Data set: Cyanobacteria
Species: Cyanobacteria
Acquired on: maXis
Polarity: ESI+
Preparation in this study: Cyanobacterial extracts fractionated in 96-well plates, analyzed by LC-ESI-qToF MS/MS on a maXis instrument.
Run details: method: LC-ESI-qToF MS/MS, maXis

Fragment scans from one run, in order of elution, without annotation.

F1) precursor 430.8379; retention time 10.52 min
strong (>30%): 226.952
medium (5-30%): 90.978 158.964 227.958 415.256 428.284 429.169 429.318
weak (<5%): 149.026 184.886 195.207 211.215 215.015 226.817 243.079 252.881 263.766 275.164 292.969 292.996 293.207 294.933 305.162 305.329 309.212 311.292 312.299 320.861 362.921 366.195 375.388 397.236 405.962 411.397 428.208 429.270

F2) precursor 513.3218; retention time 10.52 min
strong (>30%): 90.976 151.046 175.002 201.067 226.949 237.085 242.918 252.872 265.161 308.879 311.912 387.182 414.142 444.911 452.787 453.791 471.235 475.409 489.810 489.854 492.562 510.316 510.838 511.274 511.355 511.564

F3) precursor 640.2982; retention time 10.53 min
strong (>30%): 45.991 129.996 158.967 198.925 226.954 232.969 236.139 271.128 284.807 289.146 298.857 301.208 306.882 322.353 366.854 371.162 398.244 418.846 419.273 451.162 470.419 470.791 482.954 504.938 508.928 511.895 557.273 569.319 570.311 591.288 637.426 637.490 637.542 638.356 638.467 638.613

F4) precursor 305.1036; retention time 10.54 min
strong (>30%): 153.095 254.041 303.105 303.137

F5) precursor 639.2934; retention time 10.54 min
strong (>30%): 158.964 199.099 226.956 270.139 270.967 280.971 283.264 295.943 303.211 325.077 334.193 352.250 359.130 363.920 371.734 404.731 404.920 431.922 459.464 468.810 469.914 471.002 504.859 546.301 559.215 563.421 569.313 570.302 573.008 581.913 635.441 636.422 637.382 637.517
medium (5-30%): 333.951

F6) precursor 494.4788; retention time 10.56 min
strong (>30%): 226.951 362.921 463.270 492.299 492.550
medium (5-30%): 173.022 227.951 238.247 242.293 243.289 268.291 270.312 302.158 312.833 351.075 371.296 376.947 385.027 395.179 423.927 427.280 449.177 453.786 455.308 477.277 477.503 489.801 491.238 491.272 491.520 491.807 492.195 492.381 492.505 492.727 492.765

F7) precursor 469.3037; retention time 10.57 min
strong (>30%): 265.961 466.532 467.538
medium (5-30%): 129.990 166.165 172.117 226.954 228.203 266.969 269.015 270.279 275.104 332.213 336.931 353.372 385.781 401.240 423.661 427.277 428.282 463.075 464.768 466.317 467.248 467.328

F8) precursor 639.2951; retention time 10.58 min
strong (>30%): 200.077 200.954 210.120 226.951 230.040 231.041 245.060 252.874 253.185 264.924 301.177 331.216 361.101 363.940 371.166 401.946 419.245 425.055 426.932 430.938 434.262 438.186 441.295 487.237 504.926 553.301 555.306 566.905 569.320 597.931 611.330 611.458 619.471 636.408 637.360 637.462

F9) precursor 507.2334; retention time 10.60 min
strong (>30%): 129.987 158.967 169.048 203.087 215.090 226.953 230.041 232.120 233.130 236.987 265.959 282.314 288.913 306.888 311.199 316.799 371.158 374.895 421.338 437.240 438.228 438.941 441.292 442.241 443.306 445.755 458.271 467.209 469.975 491.375 504.520 505.325 505.421
medium (5-30%): 165.010

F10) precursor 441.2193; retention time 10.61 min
strong (>30%): 158.962 227.955 271.125 306.897 389.304 438.238 438.504 439.247
medium (5-30%): 139.146 163.109 226.950 238.909 308.901 371.152 372.176 373.240 399.246 406.725 438.292 438.800 439.200 439.367

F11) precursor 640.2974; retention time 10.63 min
strong (>30%): 99.044 136.111 158.964 170.093 211.161 215.065 226.961 235.104 252.876 255.242 275.197 292.912 305.211 311.284 319.999 393.209 404.268 427.267 430.915 443.317 455.256 523.912 549.349 553.290 558.243 569.314 570.312 573.901 582.784 599.409 611.425 627.608 637.321 637.378 638.408 638.594

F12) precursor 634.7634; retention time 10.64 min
strong (>30%): 158.965 226.950 362.927 430.912
medium (5-30%): 90.976 130.994 186.082 213.077 292.898 294.947 332.911 345.153 363.929 393.043 416.285 427.114 439.263 441.294 463.282 498.901 499.911 564.278 566.241 566.810 566.890 568.341 569.319 591.522 599.374 614.825 617.417 631.339 631.617 632.495 632.533 633.139

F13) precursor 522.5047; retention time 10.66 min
strong (>30%): 73.098 109.084 127.146 133.080 158.962 184.887 189.165 225.988 252.876 268.293 270.317 271.338 302.828 317.930 318.873 320.864 362.924 432.905 438.238 441.299 442.296 453.174 453.318 456.835 457.292 473.828 480.523 482.051 483.329 492.303 503.318 503.860 512.005 519.228 519.335 520.587

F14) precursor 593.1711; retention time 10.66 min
strong (>30%): 456.845 503.242 504.248 549.289 591.410
medium (5-30%): 78.911 123.117 173.079 185.133 200.098 208.986 226.951 252.885 303.930 320.861 325.066 385.208 388.853 446.315 452.221 453.233 476.251 477.186 488.218 501.252 505.241 521.248 525.293 526.836 527.979 529.324 551.273 565.245 589.351 589.451 590.428

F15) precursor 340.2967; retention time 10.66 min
strong (>30%): 208.877 274.805 283.178 326.170 338.194 338.336

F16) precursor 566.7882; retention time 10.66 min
strong (>30%): 158.966 226.952 362.926 430.915
medium (5-30%): 148.111 200.025 227.189 249.960 265.898 265.956 287.154 294.939 295.953 296.324 298.019 340.375 361.909 363.933 427.880 431.916 434.019 435.231 435.260 436.256 448.228 461.254 465.517 469.040 474.404 498.905 525.403 529.306 563.475 564.304 564.346

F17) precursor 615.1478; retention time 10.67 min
strong (>30%): 613.341
medium (5-30%): 109.103 133.085 158.957 200.954 226.948 227.207 227.958 267.979 316.256 318.865 345.102 360.200 362.928 415.246 419.283 447.906 456.931 476.448 481.911 537.437 578.334 578.487 583.414 591.140 592.806 598.576 601.926 602.624 611.381 611.434 611.920 611.987 612.218 612.417 612.494

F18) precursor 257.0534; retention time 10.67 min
strong (>30%): 108.093 121.100 178.080 181.088 214.124 255.160 255.189

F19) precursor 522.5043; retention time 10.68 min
strong (>30%): 123.102 184.888 204.909 214.112 252.879 268.308 270.316 275.108 320.863 356.928 379.030 388.847 441.293 456.858 482.383 489.842 490.807 503.304 519.242 519.562 520.120 520.265 520.328 520.577
medium (5-30%): 320.947 379.456 385.067 442.305 443.285 453.161 453.771 471.950 476.313 478.544 506.530 520.492

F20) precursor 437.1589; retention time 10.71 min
strong (>30%): 174.061 184.889 239.149 252.877 309.212 315.151 335.020 371.159 374.275 376.365 435.234
medium (5-30%): 317.700 320.868 321.143 347.168 405.213 435.278 435.355

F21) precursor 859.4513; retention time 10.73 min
strong (>30%): 441.297
medium (5-30%): 226.950 442.300
weak (<5%): 265.963 315.153 316.158 320.872 404.901 443.301 857.546

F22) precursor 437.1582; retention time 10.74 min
strong (>30%): 184.891 226.257 231.123 247.215 252.877 268.957 269.287 270.972 302.845 313.169 315.176 320.858 391.199 419.364 434.276 435.230 435.345

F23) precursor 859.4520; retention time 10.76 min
strong (>30%): 441.297 442.301
medium (5-30%): 443.305
weak (<5%): 129.994 226.949 260.131 265.963 283.825 315.158 320.865 362.926 416.872 432.942 440.471 460.318 719.838

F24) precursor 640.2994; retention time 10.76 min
strong (>30%): 151.132 158.961 200.106 226.949 261.053 271.178 283.260 285.120 287.147 297.089 301.175 302.859 308.894 314.304 362.923 372.165 382.237 415.198 416.801 421.899 431.912 432.880 468.519 498.894 500.863 503.164 507.131 514.273 553.313 570.303 571.325 595.319 605.873 637.338 638.391 638.469

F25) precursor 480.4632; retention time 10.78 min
strong (>30%): 441.298
medium (5-30%): 184.893 226.951 442.302 443.299 474.296 477.322 478.237
weak (<5%): 149.023 228.264 229.240 230.247 242.919 254.280 256.264 277.911 297.151 325.150 341.908 354.268 372.288 385.990 411.233 415.250 439.284 442.234 456.314 460.276 473.729 477.225 478.272 478.790

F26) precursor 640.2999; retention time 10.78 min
strong (>30%): 106.958 158.969 203.172 205.100 226.957 231.024 242.931 242.962 257.247 283.271 283.322 288.149 301.216 306.900 311.284 324.189 330.812 357.884 375.196 378.821 446.879 472.737 505.940 528.455 557.252 567.291 568.921 569.319 570.324 603.675 604.424 606.392 624.441 636.575 637.785 638.346

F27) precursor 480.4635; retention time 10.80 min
strong (>30%): 441.297 442.300
medium (5-30%): 314.671 478.225 478.319
weak (<5%): 122.097 127.148 133.082 165.018 167.105 177.113 188.099 189.083 191.179 200.974 242.280 254.286 256.293 282.317 311.013 315.155 337.163 345.057 356.691 365.997 381.696 387.821 406.765 411.228 425.134 439.922 441.178 442.246 443.330 473.091 477.760

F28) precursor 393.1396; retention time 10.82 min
strong (>30%): 138.111 158.966 195.124 226.953 257.055 261.104 278.974 347.789 378.345 390.374 391.109 391.188
medium (5-30%): 238.144 242.931 391.269 393.137

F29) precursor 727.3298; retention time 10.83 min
strong (>30%): 76.873 90.974 143.028 158.962 226.953 252.872 253.871 273.158 294.963 305.191 307.232 318.865 318.997 320.853 362.925 363.945 377.030 417.879 426.215 442.290 443.948 498.914 514.707 555.966 583.914 589.448 654.734 657.361 658.373 663.418 680.349 685.427 694.458 723.415 723.504 725.503

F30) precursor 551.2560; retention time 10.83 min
strong (>30%): 122.097 133.080 158.965 172.066 184.033 187.039 200.952 215.083 257.065 262.253 291.898 296.332 304.923 326.059 338.370 414.825 416.870 419.226 464.511 481.165 481.261 481.859 482.254 485.795 493.285 498.319 508.535 517.333 528.982 534.557 543.405 547.500 548.483 548.833 549.219 549.323

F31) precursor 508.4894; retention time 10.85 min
strong (>30%): 441.298 442.303
medium (5-30%): 184.890 200.094 216.097 243.128 265.964 270.307 287.150 303.157 306.895 373.152 374.226 421.229 421.311 424.811 427.283 434.239 435.185 437.237 437.276 438.238 443.313 447.898 466.501 467.357 503.329 505.295 506.360 506.454 506.559

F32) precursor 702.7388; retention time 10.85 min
strong (>30%): 158.965 226.952 430.913
medium (5-30%): 56.917 129.985 132.993 184.887 221.141 227.955 228.956 264.967 267.038 292.231 294.948 296.976 297.089 300.060 317.080 356.857 362.923 362.985 363.944 364.074 395.082 401.930 430.981 431.922 441.355 498.906 564.245 566.891 567.901 579.254 665.430 677.461 700.411

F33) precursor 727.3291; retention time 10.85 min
strong (>30%): 122.095 158.963 226.947 249.869 254.147 254.941 265.963 305.165 318.876 320.885 323.040 331.182 371.175 371.282 375.077 385.298 389.194 401.939 403.961 443.339 456.837 463.219 479.246 498.929 524.838 537.921 590.811 592.814 593.998 617.746 660.802 680.271 685.437 725.455 725.498 725.754

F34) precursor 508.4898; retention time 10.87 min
strong (>30%): 441.295
medium (5-30%): 123.075 166.083 171.064 185.154 195.137 256.308 265.967 292.220 306.898 307.091 374.885 421.199 437.117 437.235 438.235 442.299 443.307 461.305 475.488 476.795 503.312 504.824 506.319 506.561 506.805

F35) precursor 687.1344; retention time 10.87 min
strong (>30%): 548.271 583.242 600.248 609.228 683.432 684.438
medium (5-30%): 147.066 168.976 200.951 226.950 265.138 265.963 270.218 271.077 278.993 355.155 428.212 441.179 444.178 446.222 450.233 456.208 474.230 500.203 522.288 526.162 528.177 535.186 536.195 537.199 539.196 547.265 556.250 669.239 685.432 685.624

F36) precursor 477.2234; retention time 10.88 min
strong (>30%): 133.093 147.020 184.882 214.007 226.955 242.292 256.296 272.933 273.147 293.167 293.245 294.244 311.175 326.327 332.185 337.149 355.155 391.899 399.285 403.152 419.371 444.802 459.272 474.338 475.119 475.331 477.225

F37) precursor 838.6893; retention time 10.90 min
strong (>30%): 226.951
medium (5-30%): 147.059 158.959 158.980 172.102 227.945 228.957 232.099 291.187 336.932 338.157 341.054 355.257 356.297 362.931 369.922 417.365 430.915 469.925 494.438 564.802 566.886 568.740 585.453 594.818 617.235 624.848 631.847 637.905 700.806 702.858 730.039 770.845 771.479 816.145 834.586

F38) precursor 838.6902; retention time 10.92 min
strong (>30%): 226.951 566.887 702.859
medium (5-30%): 158.964 159.968 189.048 227.952 228.958 294.938 320.866 362.921 363.923 375.949 413.885 424.495 427.276 430.910 441.303 498.901 501.429 509.335 524.333 537.811 563.878 566.736 567.886 585.464 634.882 639.375 646.840 690.991 703.319 703.875 705.368 770.843 771.482

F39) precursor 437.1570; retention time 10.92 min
strong (>30%): 165.013 184.888 205.052 214.255 252.874 254.277 265.980 279.197 320.862 321.866 388.861 389.859 393.324 397.150 397.230 401.477 407.196 417.362 421.299 422.444 430.718 434.192 434.284 435.220 435.269

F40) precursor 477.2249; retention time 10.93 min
strong (>30%): 107.086 127.144 133.092 149.023 185.893 212.015 228.229 242.283 242.925 256.262 256.295 257.266 261.227 265.162 270.977 271.142 271.326 275.162 284.289 327.203 331.331 340.956 373.164 401.274 428.906 430.916 434.356 435.410 446.270 459.275 475.202 475.311 475.354 475.412 477.222
